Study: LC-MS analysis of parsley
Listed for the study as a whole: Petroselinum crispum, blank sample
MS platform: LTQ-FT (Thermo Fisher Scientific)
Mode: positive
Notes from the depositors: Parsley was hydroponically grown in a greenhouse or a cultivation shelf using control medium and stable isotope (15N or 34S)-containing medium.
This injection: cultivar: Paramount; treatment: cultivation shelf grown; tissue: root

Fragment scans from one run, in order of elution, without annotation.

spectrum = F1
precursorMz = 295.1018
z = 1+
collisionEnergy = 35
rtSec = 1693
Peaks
96.988,41 | 114.969,100 | 127.050,8 | 133.010,42 | 145.021,50 |
162.966,9 | 168.983,9 | 174.894,20 | 205.128,9 | 223.020,8 |
241.067,41 | 249.198,13 | 258.982,92 | 277.042,86

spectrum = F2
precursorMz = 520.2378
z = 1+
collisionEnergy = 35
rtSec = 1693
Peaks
166.037,100 | 167.123,39 | 299.212,5 | 502.260,3 | 503.276,5

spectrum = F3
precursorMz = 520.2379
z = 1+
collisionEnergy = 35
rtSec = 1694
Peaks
166.007,100 | 167.055,45 | 296.152,3 | 298.057,5 | 299.253,6 |
503.298,4

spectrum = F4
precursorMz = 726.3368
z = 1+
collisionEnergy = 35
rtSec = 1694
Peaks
284.331,3 | 374.197,14 | 499.334,3 | 551.139,100 | 568.330,3 |
596.353,6 | 624.516,6 | 674.675,7

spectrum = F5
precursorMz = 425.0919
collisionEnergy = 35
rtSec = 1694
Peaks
213.182,23 | 231.164,13 | 248.925,16 | 261.099,62 | 262.089,17 |
263.034,4 | 302.873,11 | 324.035,8 | 378.161,11 | 378.965,100 |
379.909,8 | 389.089,39 | 406.882,86 | 408.083,4

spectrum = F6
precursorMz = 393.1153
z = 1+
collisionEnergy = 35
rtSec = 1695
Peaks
148.984,22 | 231.194,15 | 252.061,6 | 261.206,100 | 271.948,8 |
275.075,34 | 278.794,11 | 311.828,7 | 313.141,21 | 335.306,5 |
345.266,8 | 346.279,5 | 357.002,7 | 375.154,20

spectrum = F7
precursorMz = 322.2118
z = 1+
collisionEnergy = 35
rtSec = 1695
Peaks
234.103,46 | 251.145,40 | 305.225,100

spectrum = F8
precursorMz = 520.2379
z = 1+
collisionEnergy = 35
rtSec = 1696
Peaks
166.075,100 | 167.114,51 | 295.145,5 | 298.131,6 | 299.144,4 |
502.659,7 | 503.443,4

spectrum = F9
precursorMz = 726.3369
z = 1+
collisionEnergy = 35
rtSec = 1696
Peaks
374.302,32 | 393.435,7 | 467.393,3 | 551.340,100 | 596.388,4 |
662.314,4 | 684.052,4 | 702.443,10 | 710.435,5

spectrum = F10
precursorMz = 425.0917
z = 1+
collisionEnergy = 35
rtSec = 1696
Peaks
213.066,17 | 230.973,16 | 248.974,10 | 261.147,55 | 262.077,14 |
303.025,7 | 323.980,5 | 366.270,8 | 378.810,100 | 379.759,27 |
389.188,17 | 406.447,16 | 407.048,50 | 416.417,4

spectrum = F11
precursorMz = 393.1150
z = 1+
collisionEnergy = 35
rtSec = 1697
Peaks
148.994,23 | 150.035,11 | 166.836,7 | 231.090,7 | 261.095,100 |
269.229,18 | 270.212,10 | 271.069,10 | 275.045,41 | 280.145,10 |
311.939,25 | 313.022,22 | 374.662,22 | 375.291,19

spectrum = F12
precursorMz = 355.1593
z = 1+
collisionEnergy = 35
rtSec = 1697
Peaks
122.161,12 | 166.156,11 | 190.063,23 | 211.859,12 | 226.122,22 |
267.196,13 | 294.983,13 | 295.970,11 | 309.305,10 | 319.321,11 |
323.107,10 | 325.069,13 | 337.153,100 | 338.145,23

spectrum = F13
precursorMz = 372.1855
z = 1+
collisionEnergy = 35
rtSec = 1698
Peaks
114.899,7 | 162.951,3 | 192.801,8 | 222.860,27 | 258.285,10 |
258.926,22 | 294.289,15 | 294.991,100 | 354.007,10 | 354.775,58

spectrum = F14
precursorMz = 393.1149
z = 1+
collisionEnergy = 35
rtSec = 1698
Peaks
149.044,35 | 150.058,14 | 166.810,16 | 231.192,12 | 261.161,100 |
270.268,15 | 274.889,65 | 278.799,21 | 280.088,20 | 312.050,20 |
313.130,39 | 357.137,9 | 374.298,32 | 375.241,28

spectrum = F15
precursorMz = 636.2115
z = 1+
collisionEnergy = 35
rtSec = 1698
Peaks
395.458,74 | 424.683,80 | 498.256,76 | 503.425,84 | 578.308,99 |
591.016,79 | 591.656,68 | 597.991,98 | 611.950,91 | 616.139,67 |
617.716,100 | 619.126,74 | 624.363,87 | 626.830,96

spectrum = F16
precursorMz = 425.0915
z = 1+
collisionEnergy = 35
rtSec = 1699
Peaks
213.100,13 | 230.995,14 | 248.979,9 | 261.150,56 | 262.124,15 |
294.848,9 | 302.905,8 | 361.144,8 | 366.292,6 | 378.155,23 |
378.826,100 | 389.127,26 | 406.454,14 | 407.081,44

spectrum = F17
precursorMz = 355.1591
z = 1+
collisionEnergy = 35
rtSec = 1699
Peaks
166.074,30 | 181.986,26 | 189.056,15 | 190.071,47 | 212.056,33 |
215.979,13 | 239.984,18 | 254.007,21 | 258.971,17 | 313.836,21 |
326.821,26 | 336.354,38 | 337.224,100 | 338.220,37

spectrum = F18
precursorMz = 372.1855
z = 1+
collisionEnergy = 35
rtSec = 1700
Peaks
114.883,9 | 162.981,3 | 192.839,10 | 222.843,27 | 241.095,3 |
257.936,5 | 258.825,29 | 295.111,100 | 353.950,5 | 354.744,67

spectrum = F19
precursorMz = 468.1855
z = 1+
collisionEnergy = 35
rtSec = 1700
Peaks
166.032,100 | 306.078,4 | 450.240,7

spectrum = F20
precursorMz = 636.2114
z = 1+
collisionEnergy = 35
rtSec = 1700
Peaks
234.161,26 | 432.010,26 | 467.113,21 | 473.309,20 | 489.355,36 |
506.527,32 | 507.440,28 | 606.532,22 | 615.624,37 | 618.307,67 |
620.879,36 | 621.708,21 | 623.878,100 | 625.101,23

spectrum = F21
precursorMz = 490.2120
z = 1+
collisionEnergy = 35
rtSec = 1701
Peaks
179.087,6 | 293.117,9 | 297.113,8 | 321.152,7 | 325.163,21 |
338.981,34 | 343.201,15 | 361.116,14 | 409.145,5 | 415.227,9 |
425.793,11 | 426.870,6 | 471.495,8 | 472.742,100

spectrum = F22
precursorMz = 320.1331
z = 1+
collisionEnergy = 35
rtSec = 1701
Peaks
108.965,11 | 140.989,100 | 180.102,7 | 201.978,4 | 261.033,5 |
267.042,33 | 302.085,22 | 302.907,51

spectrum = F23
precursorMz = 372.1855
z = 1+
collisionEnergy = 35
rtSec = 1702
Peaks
114.929,7 | 162.978,4 | 192.779,9 | 222.893,24 | 239.942,3 |
257.959,5 | 258.801,24 | 295.010,100 | 353.966,13 | 354.761,55

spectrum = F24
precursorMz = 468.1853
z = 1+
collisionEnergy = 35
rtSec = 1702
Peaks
166.091,100

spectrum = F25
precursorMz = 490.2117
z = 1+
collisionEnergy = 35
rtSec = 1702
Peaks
293.146,12 | 296.323,14 | 296.991,6 | 311.088,6 | 320.712,20 |
325.188,13 | 339.021,30 | 343.215,13 | 361.232,13 | 425.908,10 |
426.733,12 | 471.458,6 | 472.158,28 | 472.815,100

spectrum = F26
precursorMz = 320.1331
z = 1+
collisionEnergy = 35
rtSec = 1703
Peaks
108.973,12 | 140.998,100 | 180.081,7 | 261.124,6 | 267.011,27 |
302.368,25 | 302.988,45

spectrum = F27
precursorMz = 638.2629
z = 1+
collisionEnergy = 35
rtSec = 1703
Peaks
296.746,20 | 320.839,100 | 338.888,73 | 461.321,37 | 472.825,47 |
486.404,17 | 509.091,28 | 515.231,12 | 532.417,12 | 549.152,13 |
552.185,18 | 578.492,18 | 592.454,13 | 619.305,14

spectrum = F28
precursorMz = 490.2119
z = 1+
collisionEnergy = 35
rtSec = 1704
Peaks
179.150,5 | 293.082,12 | 310.762,7 | 320.921,40 | 325.179,11 |
338.940,50 | 343.222,12 | 361.199,18 | 415.257,13 | 425.838,10 |
454.123,7 | 455.195,6 | 472.220,59 | 472.970,100

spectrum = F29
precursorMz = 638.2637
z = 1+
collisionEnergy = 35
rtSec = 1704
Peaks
293.091,41 | 320.252,33 | 321.100,72 | 334.041,17 | 338.863,100 |
462.221,76 | 472.678,56 | 473.281,35 | 475.296,17 | 504.351,33 |
517.057,16 | 601.541,17 | 620.486,39 | 626.095,30

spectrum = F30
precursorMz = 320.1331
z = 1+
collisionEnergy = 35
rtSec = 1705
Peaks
109.007,13 | 141.015,100 | 179.958,5 | 201.915,4 | 260.949,6 |
267.119,28 | 273.960,4 | 279.182,3 | 302.160,16 | 303.019,61

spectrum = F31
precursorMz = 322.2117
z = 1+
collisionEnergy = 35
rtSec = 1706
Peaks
234.131,46 | 251.187,38 | 305.272,100

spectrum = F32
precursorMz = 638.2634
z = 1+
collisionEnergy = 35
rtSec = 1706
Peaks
293.161,41 | 296.853,41 | 308.128,42 | 320.974,100 | 338.798,85 |
418.988,21 | 433.261,27 | 472.955,59 | 491.338,20 | 504.103,47 |
506.693,20 | 509.243,29 | 574.131,15 | 619.435,20

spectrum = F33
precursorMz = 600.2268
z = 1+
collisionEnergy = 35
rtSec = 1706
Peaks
298.067,100 | 376.155,37 | 437.405,75 | 460.278,44 | 467.253,40 |
468.123,61 | 471.403,55 | 481.078,38 | 514.824,38 | 524.995,48 |
534.924,47 | 555.438,39 | 556.208,70 | 582.462,57

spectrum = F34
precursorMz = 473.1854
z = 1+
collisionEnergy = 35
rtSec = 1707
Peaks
146.165,10 | 182.078,30 | 227.064,8 | 245.082,8 | 293.024,9 |
308.043,11 | 311.089,100 | 344.083,15 | 355.223,46 | 413.953,7 |
429.382,9 | 441.225,10 | 455.292,30 | 456.174,13

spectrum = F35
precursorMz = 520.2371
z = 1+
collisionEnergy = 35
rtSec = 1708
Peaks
165.981,100 | 298.170,6 | 502.335,21

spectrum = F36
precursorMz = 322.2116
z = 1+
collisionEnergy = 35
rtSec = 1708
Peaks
234.147,46 | 235.129,15 | 251.173,40 | 252.165,13 | 305.234,100 |
306.191,40

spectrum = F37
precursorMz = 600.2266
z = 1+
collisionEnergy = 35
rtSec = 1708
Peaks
267.204,77 | 298.108,63 | 393.325,69 | 437.263,83 | 468.272,100 |
469.442,49 | 478.175,37 | 479.233,81 | 481.216,45 | 484.160,60 |
551.108,73 | 555.081,52 | 582.562,60 | 584.419,56

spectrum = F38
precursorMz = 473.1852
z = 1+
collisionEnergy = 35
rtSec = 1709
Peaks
182.109,30 | 307.811,8 | 311.199,100 | 338.988,4 | 344.207,9 |
355.190,29 | 372.679,5 | 373.322,5 | 391.197,8 | 407.334,5 |
436.748,6 | 437.823,4 | 454.291,6 | 455.285,16

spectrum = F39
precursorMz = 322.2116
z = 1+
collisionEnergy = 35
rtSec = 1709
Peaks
234.138,45 | 235.182,18 | 251.157,38 | 252.181,15 | 305.235,100 |
306.222,52

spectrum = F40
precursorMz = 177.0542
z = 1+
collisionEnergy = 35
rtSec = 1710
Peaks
144.955,100

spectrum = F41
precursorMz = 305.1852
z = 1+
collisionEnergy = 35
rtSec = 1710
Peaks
155.177,4 | 177.046,3 | 234.058,100

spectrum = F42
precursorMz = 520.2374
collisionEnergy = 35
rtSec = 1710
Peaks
165.983,100 | 298.122,6 | 373.337,5 | 391.190,6 | 415.294,3 |
470.370,3 | 474.179,5 | 476.146,3 | 502.208,60

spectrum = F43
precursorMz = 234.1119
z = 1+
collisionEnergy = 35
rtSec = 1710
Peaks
176.967,100

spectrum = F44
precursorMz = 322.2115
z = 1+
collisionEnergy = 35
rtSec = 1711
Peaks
234.143,48 | 235.126,26 | 251.149,42 | 252.142,23 | 305.240,100 |
306.208,69

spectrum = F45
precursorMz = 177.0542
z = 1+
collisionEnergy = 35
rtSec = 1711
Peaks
144.952,100

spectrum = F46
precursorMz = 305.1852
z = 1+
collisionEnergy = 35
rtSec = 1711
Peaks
155.145,4 | 234.100,100

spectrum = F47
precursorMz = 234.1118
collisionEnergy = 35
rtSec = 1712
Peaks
177.019,100

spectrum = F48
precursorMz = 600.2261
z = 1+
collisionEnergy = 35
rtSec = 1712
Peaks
208.063,34 | 298.041,36 | 375.967,38 | 430.675,39 | 438.027,64 |
463.172,30 | 466.554,29 | 468.282,95 | 500.058,36 | 554.511,29 |
562.979,37 | 577.679,100 | 581.149,28 | 582.257,76

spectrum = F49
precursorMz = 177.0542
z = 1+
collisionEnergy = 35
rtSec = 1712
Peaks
144.980,100

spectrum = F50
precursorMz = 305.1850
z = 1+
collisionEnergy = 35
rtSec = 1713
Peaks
155.137,4 | 234.100,100

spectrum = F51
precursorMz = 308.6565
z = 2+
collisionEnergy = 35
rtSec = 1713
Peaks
132.035,4 | 133.066,5 | 161.965,3 | 178.946,20 | 234.172,4 |
236.169,4 | 237.240,6 | 277.008,15 | 290.156,13 | 291.159,8 |
299.240,4 | 322.208,100

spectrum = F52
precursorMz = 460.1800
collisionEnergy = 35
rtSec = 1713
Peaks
165.993,100

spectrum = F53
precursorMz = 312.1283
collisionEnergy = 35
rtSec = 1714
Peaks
231.144,20 | 248.891,12 | 259.084,5 | 276.962,100

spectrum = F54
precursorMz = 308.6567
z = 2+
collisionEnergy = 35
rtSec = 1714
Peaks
179.049,6 | 237.155,3 | 248.858,3 | 276.466,4 | 277.093,10 |
290.125,6 | 291.240,4 | 322.251,100

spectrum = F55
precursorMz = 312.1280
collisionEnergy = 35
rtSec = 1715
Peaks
104.983,3 | 231.157,20 | 248.877,11 | 259.107,5 | 276.876,100

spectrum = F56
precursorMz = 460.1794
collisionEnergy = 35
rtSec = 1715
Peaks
166.019,100

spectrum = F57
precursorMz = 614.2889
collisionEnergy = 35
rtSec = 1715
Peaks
322.193,20 | 476.143,38 | 480.868,35 | 482.254,74 | 484.542,51 |
528.135,100 | 531.283,32 | 533.548,33 | 555.451,26 | 567.761,22 |
568.582,48 | 578.529,25 | 595.086,80 | 596.508,39

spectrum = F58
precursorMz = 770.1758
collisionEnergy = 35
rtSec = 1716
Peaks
554.361,6 | 566.178,35 | 641.265,100 | 695.243,15 | 752.284,11

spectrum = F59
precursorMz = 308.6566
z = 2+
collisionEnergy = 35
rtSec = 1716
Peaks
178.976,5 | 276.954,13 | 290.176,4 | 322.266,100

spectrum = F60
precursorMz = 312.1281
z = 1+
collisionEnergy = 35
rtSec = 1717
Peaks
230.966,22 | 248.835,9 | 259.069,6 | 276.880,100

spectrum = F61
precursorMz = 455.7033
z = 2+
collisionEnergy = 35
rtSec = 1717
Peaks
230.911,8 | 244.164,11 | 276.842,24 | 308.519,22 | 322.351,100 |
411.261,12 | 437.204,8 | 438.168,16 | 479.130,13 | 496.785,13 |
524.393,13 | 525.138,13 | 542.852,25 | 588.688,17

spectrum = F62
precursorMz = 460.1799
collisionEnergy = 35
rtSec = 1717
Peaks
165.995,100

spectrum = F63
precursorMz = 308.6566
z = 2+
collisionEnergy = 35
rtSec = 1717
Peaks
231.024,4 | 276.923,18 | 322.254,100

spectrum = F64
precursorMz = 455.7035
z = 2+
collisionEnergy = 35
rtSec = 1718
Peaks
231.019,6 | 276.951,19 | 308.580,19 | 322.255,100 | 411.388,5 |
437.277,4 | 438.225,5 | 443.496,4 | 478.915,11 | 496.863,12 |
524.952,21 | 542.280,13 | 542.947,14 | 588.520,7

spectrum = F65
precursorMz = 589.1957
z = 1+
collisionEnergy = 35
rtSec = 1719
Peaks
388.155,20 | 427.195,26 | 441.701,30 | 459.237,26 | 471.234,23 |
497.873,50 | 513.280,50 | 543.284,24 | 570.123,100 | 571.070,68 |
572.497,25 | 576.694,38 | 579.792,48 | 581.027,21

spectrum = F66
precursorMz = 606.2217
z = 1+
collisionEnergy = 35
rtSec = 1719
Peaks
248.822,13 | 297.138,13 | 392.918,10 | 397.301,10 | 402.197,9 |
410.696,62 | 457.180,9 | 458.360,10 | 473.396,100 | 474.478,23 |
542.513,9 | 587.416,20 | 588.340,14 | 597.846,12

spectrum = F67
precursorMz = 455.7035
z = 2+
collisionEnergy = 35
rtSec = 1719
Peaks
231.005,7 | 244.242,8 | 276.970,19 | 308.554,23 | 316.933,7 |
322.226,100 | 335.082,12 | 438.170,38 | 479.019,15 | 496.820,21 |
524.819,38 | 542.707,35 | 588.085,7 | 588.949,13

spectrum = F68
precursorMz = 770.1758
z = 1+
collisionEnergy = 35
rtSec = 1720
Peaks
554.263,5 | 566.161,35 | 641.211,100 | 695.253,17 | 752.339,8

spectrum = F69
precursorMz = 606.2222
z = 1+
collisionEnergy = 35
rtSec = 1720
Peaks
272.951,11 | 358.036,7 | 393.231,6 | 402.403,9 | 410.948,17 |
456.944,9 | 459.291,7 | 473.366,100 | 474.436,23 | 541.164,10 |
562.407,17 | 587.369,26 | 588.198,8 | 589.212,20

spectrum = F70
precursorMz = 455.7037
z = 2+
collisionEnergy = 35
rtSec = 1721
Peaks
231.176,8 | 277.065,20 | 308.519,16 | 309.337,5 | 322.284,100 |
411.186,4 | 437.091,5 | 460.982,4 | 479.042,15 | 496.416,4 |
497.041,8 | 525.014,22 | 542.669,23 | 588.624,14

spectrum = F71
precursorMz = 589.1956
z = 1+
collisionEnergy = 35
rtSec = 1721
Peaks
245.219,43 | 247.137,36 | 297.160,28 | 316.295,23 | 343.026,21 |
426.149,26 | 427.179,25 | 441.702,29 | 442.382,22 | 473.307,34 |
474.386,25 | 522.820,44 | 570.399,100 | 571.391,45

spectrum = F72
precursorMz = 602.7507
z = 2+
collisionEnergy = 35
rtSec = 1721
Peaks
241.107,42 | 258.343,52 | 327.175,32 | 456.259,72 | 457.539,20 |
472.381,23 | 487.336,28 | 516.523,19 | 528.682,22 | 559.259,22 |
584.344,100 | 585.294,52 | 766.499,44 | 842.418,19

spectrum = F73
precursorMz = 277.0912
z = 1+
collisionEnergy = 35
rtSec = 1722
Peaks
126.981,33 | 161.044,4 | 172.218,3 | 173.079,3 | 175.096,4 |
176.994,17 | 205.129,6 | 221.036,3 | 231.006,77 | 235.217,100 |
241.271,6 | 259.145,36 | 260.182,4 | 269.154,5

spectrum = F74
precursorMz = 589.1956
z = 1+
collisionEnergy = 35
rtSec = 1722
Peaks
229.020,40 | 247.049,30 | 342.298,54 | 360.327,38 | 425.230,46 |
441.302,25 | 444.440,27 | 468.328,39 | 473.365,28 | 524.212,48 |
526.967,59 | 570.266,100 | 571.456,74 | 580.166,35

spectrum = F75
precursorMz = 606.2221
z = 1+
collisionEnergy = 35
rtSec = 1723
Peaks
363.871,12 | 392.708,10 | 395.358,9 | 410.323,15 | 411.057,9 |
420.702,8 | 460.150,12 | 473.310,100 | 474.315,19 | 487.473,9 |
505.792,7 | 512.600,12 | 561.129,7 | 588.396,20

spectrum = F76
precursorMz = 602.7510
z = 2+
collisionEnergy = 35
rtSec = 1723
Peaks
351.256,30 | 383.423,45 | 404.186,39 | 456.165,72 | 510.499,61 |
515.070,30 | 516.449,67 | 539.392,51 | 558.055,31 | 584.300,94 |
585.348,100 | 586.389,34 | 630.453,79 | 800.572,36

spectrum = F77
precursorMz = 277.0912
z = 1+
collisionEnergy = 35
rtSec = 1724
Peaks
84.089,9 | 126.992,22 | 177.105,11 | 188.979,3 | 221.181,3 |
230.988,57 | 235.222,100 | 241.137,7 | 249.105,4 | 259.052,35

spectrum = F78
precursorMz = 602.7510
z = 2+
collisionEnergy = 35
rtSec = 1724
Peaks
241.108,73 | 310.256,100 | 437.450,38 | 441.188,25 | 471.010,77 |
471.646,25 | 497.533,27 | 558.546,38 | 584.157,35 | 585.287,97 |
697.981,28 | 728.475,30 | 857.702,43 | 923.394,32

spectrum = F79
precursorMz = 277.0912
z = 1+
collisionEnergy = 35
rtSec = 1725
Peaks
83.939,9 | 126.935,40 | 177.011,29 | 189.165,7 | 206.005,4 |
221.075,4 | 224.056,7 | 230.923,100 | 235.197,97 | 241.171,9 |
251.288,7 | 259.004,56 | 261.812,5 | 268.280,8

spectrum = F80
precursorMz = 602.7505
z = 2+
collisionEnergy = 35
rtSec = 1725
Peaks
214.654,17 | 241.143,16 | 330.468,17 | 420.223,18 | 440.242,14 |
456.139,47 | 465.581,22 | 471.071,36 | 474.306,35 | 484.039,16 |
486.694,26 | 567.236,26 | 584.383,60 | 585.336,100

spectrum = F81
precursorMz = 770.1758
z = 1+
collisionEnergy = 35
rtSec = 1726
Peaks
554.296,4 | 566.216,36 | 641.225,100 | 695.255,17 | 752.388,8

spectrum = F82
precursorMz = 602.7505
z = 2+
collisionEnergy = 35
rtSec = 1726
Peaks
310.228,84 | 345.210,24 | 348.293,23 | 456.218,30 | 471.113,100 |
473.461,14 | 544.032,27 | 567.313,31 | 584.276,18 | 585.281,37 |
586.196,29 | 670.958,19 | 799.979,14 | 979.321,14

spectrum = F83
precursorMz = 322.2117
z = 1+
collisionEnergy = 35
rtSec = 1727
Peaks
146.149,3 | 155.076,10 | 177.022,14 | 234.104,38 | 248.179,30 |
251.123,14 | 265.247,8 | 305.269,100

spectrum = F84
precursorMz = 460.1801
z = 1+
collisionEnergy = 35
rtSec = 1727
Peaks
165.995,100 | 167.072,54 | 314.158,52 | 415.089,4 | 438.270,6 |
442.434,3 | 443.353,11

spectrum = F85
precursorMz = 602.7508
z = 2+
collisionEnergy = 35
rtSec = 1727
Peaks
310.249,100 | 348.467,9 | 391.417,9 | 457.110,10 | 471.211,71 |
502.403,12 | 517.308,17 | 538.417,10 | 558.596,23 | 560.027,10 |
568.474,10 | 584.451,35 | 585.438,21 | 594.290,18

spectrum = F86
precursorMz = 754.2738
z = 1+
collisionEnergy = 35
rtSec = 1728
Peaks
229.014,15 | 380.917,40 | 411.137,100 | 443.014,41 | 460.361,63 |
477.362,21 | 495.391,24 | 555.177,47 | 566.862,18 | 573.237,89 |
584.430,65 | 605.771,19 | 700.925,15 | 735.631,69

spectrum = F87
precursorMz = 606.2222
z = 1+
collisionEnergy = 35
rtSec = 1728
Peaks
245.180,39 | 407.289,83 | 410.785,54 | 445.333,50 | 458.513,53 |
461.382,36 | 474.971,42 | 488.980,39 | 545.178,41 | 563.331,38 |
571.146,71 | 588.012,67 | 588.618,38 | 589.226,100

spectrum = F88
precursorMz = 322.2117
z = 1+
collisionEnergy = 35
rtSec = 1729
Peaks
146.153,5 | 155.142,12 | 177.080,16 | 234.197,38 | 248.143,33 |
251.156,14 | 265.212,7 | 305.285,100

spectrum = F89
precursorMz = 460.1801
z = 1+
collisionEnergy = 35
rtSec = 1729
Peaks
166.026,100 | 166.999,79 | 219.104,5 | 291.003,10 | 314.107,25 |
438.131,4 | 443.189,13

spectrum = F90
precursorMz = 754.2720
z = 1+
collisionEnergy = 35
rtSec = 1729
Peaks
391.157,14 | 393.199,56 | 403.302,20 | 497.338,40 | 509.671,18 |
539.719,30 | 562.430,15 | 569.144,44 | 584.360,100 | 589.250,29 |
624.952,22 | 646.333,18 | 717.181,21 | 735.989,24

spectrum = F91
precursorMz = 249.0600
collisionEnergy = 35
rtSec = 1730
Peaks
127.018,8 | 145.058,3 | 173.027,7 | 176.965,100 | 178.092,19 |
230.995,30
